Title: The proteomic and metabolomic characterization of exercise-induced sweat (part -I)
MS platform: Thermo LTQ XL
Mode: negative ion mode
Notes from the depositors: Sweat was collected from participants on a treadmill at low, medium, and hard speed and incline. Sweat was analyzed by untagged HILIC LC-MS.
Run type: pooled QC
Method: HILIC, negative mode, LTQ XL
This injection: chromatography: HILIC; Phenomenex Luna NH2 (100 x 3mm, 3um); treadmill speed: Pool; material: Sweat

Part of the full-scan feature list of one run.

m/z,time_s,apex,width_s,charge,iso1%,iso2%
145.053,653,2.1e4,4,-,-,-
186.800,653,2.3e4,2,-,-,-
186.813,654,2.2e4,2,-,-,-
178.950,655,2.1e4,1,-,-,-
135.031,656,2.4e4,16,-,-,-
130.967,656,2.3e4,2,-,-,-
145.052,659,1.9e4,1,-,-,-
114.020,659,1.7e4,2,-,-,-
186.810,660,2.3e4,2,-,-,-
120.057,660,2.0e4,2,-,-,-
134.037,660,2.7e4,4,-,-,-
122.037,661,2.3e4,4,-,-,-
134.036,663,2.8e4,1,-,-,-
106.042,663,8.1e5,56,-,-,-
111.021,663,3.0e4,1,-,-,-
123.020,664,1.6e4,2,-,-,-
114.020,666,2.5e4,3,-,-,-
145.053,666,2.3e4,3,-,-,-
122.037,666,1.8e4,2,-,-,-
186.802,667,2.3e4,2,-,-,-
104.036,668,2.2e4,3,-,-,-
111.020,669,1.9e4,3,-,-,-
146.962,669,2.2e4,1,-,-,-
120.057,670,2.3e4,5,-,-,-
114.020,672,2.1e4,3,-,-,-
145.053,674,2.9e4,11,-,-,-
122.036,674,2.3e4,4,-,-,-
135.030,674,3.2e4,5,-,-,-
129.056,674,1.9e4,2,-,-,-
121.030,674,3.4e4,17,-,-,-
125.036,675,2.0e4,3,-,-,-
111.021,676,1.8e4,3,-,-,-
120.057,678,2.5e4,5,-,-,-
129.032,679,1.6e4,1,-,-,-
104.036,679,3.0e4,3,-,-,-
114.020,680,3.4e4,10,-,-,-
107.045,683,4.0e4,24,-,-,-
148.052,683,1.9e4,2,-,-,-
129.031,684,1.5e4,2,-,-,-
111.021,685,2.7e4,11,-,-,-
135.031,686,2.4e4,10,-,-,-
145.053,686,3.2e4,2,-,-,-
134.036,687,3.6e4,11,-,-,-
114.020,690,2.8e4,10,-,-,-
120.057,690,2.5e4,8,-,-,-
104.036,690,2.0e4,3,-,-,-
122.037,691,2.0e4,7,-,-,-
186.821,693,1.8e4,3,-,-,-
109.041,693,5.1e4,21,-,-,-
108.021,693,1.4e4,2,-,-,-
129.056,693,2.0e4,5,-,-,-
128.960,694,4.6e4,6,-,-,-
129.057,696,2.2e4,5,-,-,-
104.036,696,2.4e4,3,-,-,-
135.031,697,2.6e4,7,-,-,-
114.020,698,2.2e4,1,-,-,-
134.037,699,3.0e4,5,-,-,-
111.021,699,2.4e4,6,-,-,-
120.057,700,1.8e4,5,-,-,-
104.036,700,2.7e4,5,-,-,-
122.037,701,2.0e4,5,-,-,-
108.021,701,1.9e4,2,-,-,-
135.031,702,2.6e4,4,-,-,-
128.053,704,1.6e4,2,-,-,-
140.987,706,1.5e4,2,-,-,-
104.036,706,2.9e4,4,-,-,-
134.037,707,2.7e4,7,-,-,-
186.786,707,1.7e4,2,-,-,-
114.020,708,2.0e4,2,-,-,-
135.030,708,2.6e4,11,-,-,-
110.037,709,1.8e4,2,-,-,-
104.036,710,2.8e4,4,-,-,-
107.045,710,1.7e4,2,-,-,-
134.036,715,2.1e4,2,-,-,-
186.802,717,2.3e4,4,-,-,-
135.030,718,2.7e4,4,-,-,-
129.056,718,2.1e4,8,-,-,-
186.807,719,2.2e4,2,-,-,-
107.045,720,2.0e4,3,-,-,-
186.796,726,1.9e4,3,-,-,-
104.036,726,2.3e4,2,-,-,-
107.026,726,1.7e4,3,-,-,-
136.052,729,2.0e4,2,-,-,-
186.825,730,2.0e4,3,-,-,-
100.962,731,1.9e4,8,-,-,-
129.056,731,2.7e4,8,-,-,-
104.036,734,1.4e4,2,-,-,-
135.031,735,3.5e4,15,-,-,-
100.962,739,2.3e4,6,-,-,-
135.031,739,3.1e4,6,-,-,-
186.819,743,2.2e4,2,-,-,-
140.987,743,2.1e4,3,-,-,-
104.036,744,2.1e4,3,-,-,-
140.987,747,2.2e4,2,-,-,-
186.800,748,2.0e4,2,-,-,-
104.036,750,1.7e4,2,-,-,-
186.815,751,2.8e4,2,-,-,-
129.056,751,3.1e4,24,-,-,-
135.030,751,3.3e4,13,-,-,-
186.821,759,1.9e4,3,-,-,-
140.986,760,2.5e4,2,-,-,-
186.795,766,2.9e4,3,-,-,-
135.030,772,3.9e4,9,-,-,-
128.960,776,2.7e4,5,-,-,-
186.796,776,2.6e4,2,-,-,-
129.056,778,3.1e4,9,-,-,-
128.960,779,2.7e4,2,-,-,-
140.987,780,2.5e4,1,-,-,-
186.799,782,2.5e4,3,-,-,-
128.960,783,2.0e4,1,-,-,-
115.040,785,2.7e4,2,-,-,-
140.987,785,2.7e4,3,-,-,-
135.030,786,3.6e4,11,-,-,-
140.987,792,2.8e4,1,-,-,-
128.961,794,2.7e4,5,-,-,-
140.986,797,2.7e4,1,-,-,-
121.030,797,3.4e4,5,-,-,-
186.809,801,2.8e4,2,-,-,-
121.030,802,2.9e4,2,-,-,-
140.987,803,2.2e4,3,-,-,-
135.031,803,3.7e4,9,-,-,-
140.986,811,2.6e4,2,-,-,-
129.056,811,4.5e4,20,-,-,-
121.030,812,3.3e4,25,-,-,-
186.801,813,2.5e4,2,-,-,-
135.030,813,3.0e4,2,-,-,-
128.960,815,3.3e4,7,-,-,-
135.030,817,3.2e4,9,-,-,-
115.040,819,2.2e4,2,-,-,-
186.810,821,3.3e4,3,-,-,-
115.041,824,2.1e4,2,-,-,-
186.812,824,2.5e4,2,-,-,-
135.030,827,2.4e4,2,-,-,-
186.797,830,3.0e4,2,-,-,-
135.031,831,3.8e4,5,-,-,-
129.056,832,4.1e4,19,-,-,-
257.071,834,2.6e4,2,-,-,-
121.030,837,3.0e4,2,-,-,-
257.071,838,3.0e4,1,-,-,-
121.030,842,2.3e4,2,-,-,-
186.816,844,2.5e4,2,-,-,-
129.056,845,3.5e4,11,-,-,-
257.070,845,3.1e4,7,-,-,-
121.030,851,3.4e4,2,-,-,-
257.071,851,3.1e4,6,-,-,-
135.030,851,3.7e4,20,-,-,-
166.016,853,2.0e4,1,-,-,-
135.030,857,3.2e4,3,-,-,-
129.056,859,4.2e4,8,-,-,-
257.071,862,2.9e4,5,-,-,-
128.960,867,2.6e4,2,-,-,-
128.960,872,2.5e4,5,-,-,-
257.070,873,3.7e4,4,-,-,-
129.056,875,3.9e4,13,-,-,-
121.030,875,3.0e4,2,-,-,-
135.030,881,3.1e4,5,-,-,-
121.030,882,2.2e4,2,-,-,-
193.053,883,2.6e4,2,-,-,-
135.030,885,3.0e4,2,-,-,-
128.960,885,2.6e4,2,-,-,-
186.812,887,3.2e4,2,-,-,-
121.030,888,3.0e4,1,-,-,-
129.056,888,3.4e4,12,-,-,-
257.069,889,4.5e4,13,-,-,-
135.031,889,3.3e4,3,-,-,-
247.041,891,2.3e4,2,-,-,-
128.960,892,2.8e4,2,-,-,-
135.031,893,3.1e4,4,-,-,-
129.056,893,3.2e4,8,-,-,-
128.960,894,2.8e4,5,-,-,-
186.818,897,3.5e4,2,-,-,-
100.961,902,6.8e4,13,-,-,-
128.960,903,3.4e4,4,-,-,-
186.805,904,3.1e4,2,-,-,-
257.071,906,3.8e4,12,-,-,-
121.030,907,3.2e4,4,-,-,-
186.825,908,2.7e4,2,-,-,-
135.030,909,3.3e4,4,-,-,-
128.960,909,2.6e4,2,-,-,-
186.796,910,2.8e4,3,-,-,-
129.056,910,3.6e4,11,-,-,-
121.030,912,2.8e4,3,-,-,-
135.031,913,3.5e4,7,-,-,-
186.807,914,3.7e4,3,-,-,-
257.070,915,3.6e4,5,-,-,-
186.805,916,3.2e4,2,-,-,-
186.797,920,2.3e4,2,-,-,-
128.960,921,3.6e4,3,-,-,-
166.015,922,2.6e4,2,-,-,-
129.056,925,3.2e4,3,-,-,-
121.030,925,2.8e4,2,-,-,-
257.070,925,4.0e4,7,-,-,-
135.030,929,3.3e4,2,-,-,-
257.071,934,3.1e4,3,-,-,-
128.960,936,2.8e4,4,-,-,-
257.070,936,3.3e4,8,-,-,-
166.015,938,2.4e4,1,-,-,-
129.056,938,4.5e4,13,-,-,-
121.030,942,2.6e4,2,-,-,-
186.795,942,3.0e4,1,-,-,-
